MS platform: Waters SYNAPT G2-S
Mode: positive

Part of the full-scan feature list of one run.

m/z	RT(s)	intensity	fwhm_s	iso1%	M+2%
262.128	44	1.4e4	6	12	-
190.118	44	1.3e4	6	-	-
207.113	44	1.0e4	3	-	-
301.151	45	5.2e4	4	13	6
150.057	45	3.5e4	4	-	-
228.098	45	3.3e4	4	-	-
215.016	45	1.8e4	4	-	-
169.061	46	5.7e4	4	-	-
330.060	46	4.2e4	3	-	-
345.093	46	2.9e4	4	-	-
342.155	46	2.2e4	3	-	-
130.050	46	1.7e4	4	-	-
212.053	46	1.6e4	3	-	-
152.034	46	1.1e4	4	-	-
383.049	46	1.1e4	4	-	-
182.081	47	1.9e4	4	-	-
469.105	47	1.2e4	4	-	-
255.134	48	1.2e5	4	-	-
126.091	48	3.7e4	7	-	-
311.037	48	1.5e4	5	13	-
294.101	48	1.4e4	5	-	-
113.023	48	1.3e4	7	-	-
340.063	48	1.2e4	6	12	-
327.011	48	1.0e4	5	14	10
276.090	48	1.0e4	4	13	-
126.055	48	1.0e4	8	-	-
210.113	48	8.9e3	5	-	-
342.118	48	8.9e3	7	16	-
202.119	49	1.2e5	6	8	-
240.109	49	9.2e4	4	-	-
332.134	49	8.7e4	5	-	-
152.057	49	2.6e4	4	-	-
159.076	49	9.6e3	5	-	-
301.151	51	5.3e4	4	-	-
158.093	51	1.9e4	5	-	-
166.072	51	1.6e4	6	-	-
259.129	51	1.5e4	5	-	-
261.145	51	1.3e4	6	-	-
184.108	51	1.1e4	4	-	-
230.114	51	9.0e3	8	-	-
213.123	51	8.5e3	14	9	-
285.156	52	4.5e4	3	-	-
142.050	52	2.5e4	4	-	-
456.153	52	1.0e4	5	-	-
264.054	52	9.4e3	5	-	-
256.082	52	9.3e3	6	-	-
238.093	53	4.6e4	4	11	-
344.134	53	2.6e4	3	-	-
136.076	53	2.4e4	3	-	-
182.081	53	2.3e4	4	-	-
526.127	53	2.0e4	3	-	-
168.102	53	1.8e4	3	-	-
165.055	53	1.7e4	3	-	-
119.049	53	1.3e4	3	-	-
123.044	53	1.3e4	3	-	-
147.044	53	1.1e4	3	-	-
160.108	54	2.5e4	4	7	-
241.155	54	1.8e4	14	-	-
384.151	54	1.2e4	4	21	-
353.135	55	5.8e4	3	16	-
235.119	55	3.6e4	4	-	-
170.081	55	2.3e4	6	9	-
200.103	55	1.3e4	4	-	-
242.048	55	1.3e4	4	-	-
215.103	55	1.1e4	4	-	-
262.038	55	1.0e4	4	-	-
160.076	55	9.8e3	3	-	-
231.084	55	8.5e3	7	-	-
271.140	56	1.1e6	4	11	1
204.134	56	3.8e4	4	-	-
229.129	56	2.8e4	4	-	-
253.130	56	1.9e4	3	-	-
297.058	56	1.7e4	5	14	-
166.098	56	1.6e4	3	-	-
336.108	56	1.4e4	3	-	-
181.061	56	1.3e4	3	-	-
177.102	56	8.8e3	5	-	-
252.073	57	3.8e4	3	12	-
245.161	58	1.2e4	3	-	-
289.150	59	1.9e4	4	-	-
304.102	59	8.7e3	4	-	-
128.071	59	8.6e3	4	-	-
248.149	60	1.1e5	4	10	-
291.105	60	1.3e4	4	-	-
122.060	60	9.7e3	4	-	-
174.124	62	3.7e5	5	6	1
365.174	62	1.8e4	5	17	8
267.134	63	2.5e6	4	13	1
268.104	63	9.8e4	3	-	-
136.062	63	8.6e4	3	5	-
326.087	64	9.2e4	4	13	2
154.050	65	6.6e4	5	-	-
330.060	65	2.9e4	4	-	-
245.161	65	2.0e4	4	-	-
152.057	65	1.7e4	4	-	-
150.055	65	1.3e4	4	-	-
137.045	67	3.6e4	5	-	-
127.039	67	1.7e4	4	-	-
297.145	67	1.7e4	5	16	-
153.066	68	5.3e5	5	6	-
185.092	68	1.1e4	5	-	-
196.097	68	1.1e4	6	-	-
174.124	70	8.9e4	5	-	-
271.140	70	1.9e4	5	16	-
276.144	71	4.3e4	7	13	2
166.050	71	2.3e4	4	-	-
343.063	71	1.9e4	4	12	-
184.060	71	1.6e4	4	-	-
112.076	72	1.8e4	4	-	-
142.086	72	1.2e4	3	-	-
217.118	72	1.0e4	3	-	-
226.155	73	1.9e4	4	-	-
209.128	73	1.0e4	4	-	-
152.034	74	1.7e4	6	-	-
257.113	74	1.3e4	3	-	-
140.082	75	2.4e4	4	-	-
155.082	75	1.8e4	3	-	-
271.092	76	2.1e4	3	-	-
218.139	76	1.6e4	4	-	-
221.092	76	1.0e4	4	-	-
132.011	76	1.0e4	5	-	-
212.103	76	9.8e3	4	-	-
215.103	76	8.6e3	3	-	-
177.102	77	9.4e4	3	-	-
275.110	77	2.2e4	4	-	-
184.097	77	1.1e4	3	-	-
260.149	77	9.6e3	3	-	-
229.155	78	9.3e4	3	11	-
303.112	78	1.2e4	3	-	-
256.082	78	1.1e4	3	-	-
438.197	78	9.1e3	7	24	-
153.041	79	4.3e4	3	-	-
140.071	79	1.0e4	4	-	-
215.049	80	1.6e4	4	-	-
198.076	80	1.0e4	5	-	-
166.072	81	7.9e4	4	-	-
262.165	81	6.8e4	4	-	-
290.134	81	1.6e4	4	-	-
313.140	81	1.4e4	5	-	-
295.129	81	1.3e4	5	-	-
239.101	83	2.5e4	5	-	-
283.140	83	2.4e4	6	15	-
150.091	83	2.1e4	6	-	-
112.076	83	2.1e4	4	-	-
297.108	83	1.9e4	5	34	-
584.266	83	8.6e3	6	-	-
285.156	84	2.2e5	5	12	-
350.123	84	7.8e4	7	16	-
281.150	84	2.5e4	7	18	-
152.057	84	1.7e4	4	-	-
136.062	84	9.2e3	6	-	-
210.076	84	9.0e3	5	-	-
245.150	85	4.0e4	6	12	-
473.176	85	3.0e4	6	21	-
199.108	85	2.3e4	4	-	-
568.272	85	1.8e4	3	-	-
132.066	85	1.7e4	6	7	-
255.145	85	1.4e4	4	-	-
302.171	85	1.1e4	4	-	-
127.039	86	7.3e5	3	-	-
303.071	86	2.5e5	3	-	-
325.053	86	1.4e5	3	-	-
254.102	86	4.0e4	4	13	-
247.129	86	1.4e4	8	-	-
181.097	86	1.1e4	8	-	-
126.091	87	4.2e4	3	-	-
440.213	87	2.5e4	4	-	-
253.116	87	2.1e4	3	-	-
213.123	87	1.4e4	3	-	-
182.081	87	1.3e4	4	-	-
172.097	87	8.6e3	4	-	-
120.081	88	7.7e4	3	-	-
310.129	88	4.9e4	4	-	-
166.086	88	2.0e4	4	-	-
366.118	88	1.9e4	4	-	-
343.161	88	1.8e4	4	-	-
192.102	89	4.5e4	3	-	-
227.103	89	3.3e4	3	-	-
180.088	89	2.4e4	4	-	-
253.155	89	2.2e4	3	-	-
255.134	89	2.1e4	5	-	-
210.112	89	1.3e4	4	-	-
315.113	89	1.0e4	4	-	-
334.185	89	8.7e3	5	-	-
297.145	90	3.1e6	3	14	1
220.118	90	1.9e5	3	-	-
202.107	90	6.7e4	3	-	-
184.097	90	4.0e4	3	-	-
242.100	90	2.7e4	3	-	-
189.087	90	2.0e4	4	-	-
243.134	90	1.3e4	4	-	-
202.053	90	1.2e4	3	-	-
116.070	90	1.2e4	4	-	-
279.134	91	7.1e4	6	15	-
287.160	91	2.3e4	4	-	-
283.129	91	9.7e3	4	-	-
268.118	91	9.0e3	3	-	-
215.085	92	3.4e4	3	-	-
198.112	92	1.2e4	5	-	-
227.139	92	1.0e4	4	-	-
